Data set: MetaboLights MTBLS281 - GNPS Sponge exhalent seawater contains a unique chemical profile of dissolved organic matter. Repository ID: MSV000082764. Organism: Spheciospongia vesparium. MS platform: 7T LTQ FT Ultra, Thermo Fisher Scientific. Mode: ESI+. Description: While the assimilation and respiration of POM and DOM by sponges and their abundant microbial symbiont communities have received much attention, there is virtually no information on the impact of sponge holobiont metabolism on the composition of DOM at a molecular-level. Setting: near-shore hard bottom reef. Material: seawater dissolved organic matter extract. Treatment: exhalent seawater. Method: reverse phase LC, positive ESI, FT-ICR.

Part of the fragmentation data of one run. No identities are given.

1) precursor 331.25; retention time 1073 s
strong (>30%): 313.081
medium (5-30%): 267.108 295.136
weak (<5%): 277.145

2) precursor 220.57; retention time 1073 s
strong (>30%): 174.123 175.081 177.929 179.069 193.002 201.992 203.031
medium (5-30%): 107.081 119.113 123.130 137.107 145.003 147.104 148.147 160.130 161.089 164.083 176.055 184.078 185.040 188.008 192.079 203.995 205.201 206.047
weak (<5%): 93.961 108.925

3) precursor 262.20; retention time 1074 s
strong (>30%): 200.111
medium (5-30%): 156.044 220.204 244.126
weak (<5%): 234.189

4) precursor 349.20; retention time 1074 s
strong (>30%): 331.100
medium (5-30%): 178.078 289.203 291.108 303.091 305.237 307.165 313.150
weak (<5%): 221.175 285.218 317.280 321.136 332.026

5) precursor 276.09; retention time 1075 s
strong (>30%): 258.106
medium (5-30%): 151.069 171.056 206.150 213.979 215.110 216.242 217.121 220.131 229.186 230.089 232.238 234.170 240.135 248.314 257.016
weak (<5%): 191.053 243.168 259.072 261.164

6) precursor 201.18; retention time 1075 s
strong (>30%): 165.022 183.088
medium (5-30%): 82.925 95.023 108.976 158.967 173.164

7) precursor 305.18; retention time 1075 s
strong (>30%): 287.019
medium (5-30%): 216.992 231.132 245.080 259.094 269.184 277.175

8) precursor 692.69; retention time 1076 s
strong (>30%): 674.125 675.046
medium (5-30%): 230.871 395.252 410.293 458.303 461.172 472.055 530.879 537.536 565.385 603.334 614.318 629.908 642.984 645.997 647.173 648.529 649.176 656.386 657.261 660.212 664.230 665.244
weak (<5%): 307.318 425.114 608.078 638.346

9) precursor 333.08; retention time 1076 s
strong (>30%): 314.097 315.102
medium (5-30%): 232.090 269.181 271.023 273.044 286.019 287.134 289.078 297.068 305.116
weak (<5%): 259.109 277.185

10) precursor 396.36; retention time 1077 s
strong (>30%): 225.139
medium (5-30%): 172.090 333.105 351.154 378.076 379.052
weak (<5%): 350.141

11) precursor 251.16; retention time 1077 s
strong (>30%): 233.062
medium (5-30%): 193.034 201.111 205.095 209.119
weak (<5%): 191.165 234.047

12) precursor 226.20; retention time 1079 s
strong (>30%): 99.987 100.948
medium (5-30%): 143.189 144.042 208.113
weak (<5%): 82.978

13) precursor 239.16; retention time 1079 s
strong (>30%): 221.032
medium (5-30%): 153.001 162.944 179.042 183.158 193.131 195.149 197.067 203.168 211.093 222.197

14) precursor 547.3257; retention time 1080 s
strong (>30%): 215.101 233.059 251.084 529.159
medium (5-30%): 170.982 173.183 187.116 195.061 243.096 261.126 269.151 419.181 483.243 486.889 489.070 493.242 501.157 511.059 519.302 530.295
weak (<5%): 159.037 204.970 292.359 420.116 445.196 468.248 475.069 511.733

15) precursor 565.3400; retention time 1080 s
strong (>30%): 547.110
medium (5-30%): 325.148 361.155 419.018 437.235 467.011 483.293 501.052 503.359 511.123 519.208 520.202 521.128 529.344 546.374 548.132 555.699
weak (<5%): 340.045 392.306 533.281 537.104

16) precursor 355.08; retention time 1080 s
strong (>30%): 337.013
medium (5-30%): 265.093 309.124 319.176 336.197

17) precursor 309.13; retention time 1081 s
strong (>30%): 291.054
medium (5-30%): 262.222 263.120 265.035 273.195 290.126 292.017

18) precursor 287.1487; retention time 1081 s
strong (>30%): 112.948 269.103
medium (5-30%): 199.113 227.018 241.186 245.200 251.096 255.018
weak (<5%): 225.157 259.190

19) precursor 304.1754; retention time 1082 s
strong (>30%): 112.999 286.214 287.008
medium (5-30%): 285.173

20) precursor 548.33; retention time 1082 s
strong (>30%): 215.190 216.093 233.062 251.182 261.249 512.114 513.161 530.068 530.949
medium (5-30%): 186.979 234.200 242.885 252.129 268.956 324.319 359.074 376.941 439.251 449.002 483.862 487.214 488.046 494.331 495.048 503.052 505.178 511.356 529.075

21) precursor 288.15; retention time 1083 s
strong (>30%): 270.062
medium (5-30%): 112.970 113.982 199.971 227.926 229.090 242.136 243.207 246.161 252.211 256.003 269.125 271.001
weak (<5%): 173.221 260.208

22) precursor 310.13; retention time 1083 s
strong (>30%): 223.055 291.152 292.199
medium (5-30%): 134.146 164.088 201.106 216.258 232.169 236.205 245.296 247.244 249.079 250.148 264.108 265.138 266.238 268.253 273.082 273.917 277.880 282.065 283.153 293.010 298.174 301.207
weak (<5%): 248.175 255.084

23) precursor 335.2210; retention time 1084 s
strong (>30%): 289.184 317.111
medium (5-30%): 173.059 257.223 271.226 299.191 303.093
weak (<5%): 189.062 207.149 247.079 275.263

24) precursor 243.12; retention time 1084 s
strong (>30%): 225.077
medium (5-30%): 112.980 187.001 197.053 199.131 201.097 207.181 215.141 226.010
weak (<5%): 183.101 228.219

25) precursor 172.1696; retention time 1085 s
strong (>30%): 116.000 130.070

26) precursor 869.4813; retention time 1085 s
strong (>30%): 851.270
medium (5-30%): 468.151 646.442 655.341 663.901 664.446 673.344 833.273 834.209 841.435
weak (<5%): 399.233 605.416 647.132 852.201

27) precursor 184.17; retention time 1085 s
strong (>30%): 85.944 112.005 166.004
medium (5-30%): 69.988 84.018 101.997 124.111 128.075 141.881 155.989
weak (<5%): 70.960 110.096 169.030

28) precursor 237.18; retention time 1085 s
strong (>30%): 219.129
medium (5-30%): 147.162 149.077 151.164 163.140 165.051 177.019 191.046 195.129 201.117
weak (<5%): 181.130

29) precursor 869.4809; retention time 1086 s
strong (>30%): 851.288 852.432
medium (5-30%): 257.280 455.072 468.262 471.247 472.085 547.790 606.242 631.034 637.148 646.096 646.800 655.278 656.362 664.368 665.318 673.365 674.581 709.492 753.306 834.183 842.269
weak (<5%): 410.397 632.320 727.723 835.101 841.557

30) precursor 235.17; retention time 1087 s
strong (>30%): 175.082 217.036
medium (5-30%): 121.019 133.076 135.048 160.989 163.153 177.034 179.062 189.111 193.074 199.245 207.059
weak (<5%): 147.090 148.957 165.005 191.098 192.019

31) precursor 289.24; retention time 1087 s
strong (>30%): 271.082
medium (5-30%): 225.165 229.191 243.062 253.176 261.091

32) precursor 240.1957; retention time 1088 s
strong (>30%): 130.045
medium (5-30%): 128.043 222.084 223.120

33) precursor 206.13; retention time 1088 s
strong (>30%): 135.076 153.029 170.052
medium (5-30%): 80.911 93.015 94.912 96.990 100.030 106.933 110.996 113.882 164.171 178.090 187.970

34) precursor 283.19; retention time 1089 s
strong (>30%): 265.137
medium (5-30%): 237.065 247.067

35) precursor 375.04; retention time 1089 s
strong (>30%): 247.085 357.110
medium (5-30%): 329.140 339.257 356.260

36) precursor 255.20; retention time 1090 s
strong (>30%): 237.080
medium (5-30%): 209.158 211.071 213.132 219.074 223.193
weak (<5%): 227.147 238.003

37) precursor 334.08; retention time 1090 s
strong (>30%): 287.187 288.157 315.247 316.148
medium (5-30%): 204.968 207.134 251.190 255.184 259.101 260.241 269.325 270.133 271.081 272.124 273.268 279.268 289.135 290.238 297.039 298.097 300.999 306.208 317.049
weak (<5%): 146.984 161.150 179.045 256.270 302.291

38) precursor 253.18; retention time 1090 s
strong (>30%): 235.057
medium (5-30%): 207.046 211.019 217.131 225.102
weak (<5%): 164.979 193.143

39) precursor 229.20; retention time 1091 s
strong (>30%): 130.047 131.056
medium (5-30%): 211.076

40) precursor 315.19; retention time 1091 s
strong (>30%): 297.164
medium (5-30%): 251.202 269.112 271.044 279.061 287.198

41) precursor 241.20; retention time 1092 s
strong (>30%): 129.101 130.113 131.004 223.037
medium (5-30%): 128.028 181.155 183.198 195.046 198.957 205.084 213.065

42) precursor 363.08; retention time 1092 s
strong (>30%): 345.072
medium (5-30%): 217.153 218.040 235.072 317.026 327.055 344.197
weak (<5%): 236.116 290.993

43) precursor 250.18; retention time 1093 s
strong (>30%): 232.104
medium (5-30%): 204.067 207.989 222.051 233.143

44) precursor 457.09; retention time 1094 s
strong (>30%): 329.029 421.010 438.211 439.051
medium (5-30%): 275.219 283.251 293.023 311.057 311.986 314.955 330.125 393.111 395.322 410.776 411.395 413.290 440.047
weak (<5%): 183.202 265.162

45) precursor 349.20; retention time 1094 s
strong (>30%): 331.108
medium (5-30%): 221.155 249.116 257.151 265.163 267.063 275.139 285.264 289.005 303.089 313.104
weak (<5%): 246.965 305.071 332.070

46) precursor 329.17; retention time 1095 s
strong (>30%): 311.118
medium (5-30%): 157.133 175.000 193.005 265.188 283.183 293.092 301.221
weak (<5%): 269.074 312.222

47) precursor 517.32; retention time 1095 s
strong (>30%): 499.094
medium (5-30%): 203.020 215.023 233.161 251.177 373.314 389.366 443.043 457.071 471.180 472.782 473.297 481.263 485.081 500.152
weak (<5%): 189.047 213.146 269.213 357.130 371.274 372.335 463.107 482.123

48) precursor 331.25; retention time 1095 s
strong (>30%): 295.192 313.115
medium (5-30%): 285.075
weak (<5%): 267.208 269.172 287.110

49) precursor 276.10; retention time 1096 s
strong (>30%): 258.063
medium (5-30%): 134.074 164.145 186.069 216.167 218.097 219.166 220.213 229.278 230.074 234.089 240.079 248.126 257.177 258.968
weak (<5%): 192.081 204.120 205.213 243.980

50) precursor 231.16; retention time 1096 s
strong (>30%): 213.088
medium (5-30%): 171.140 175.070 189.147 203.085
weak (<5%): 173.154 185.104 195.205

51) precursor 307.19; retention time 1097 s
strong (>30%): 289.166
medium (5-30%): 261.038 271.158
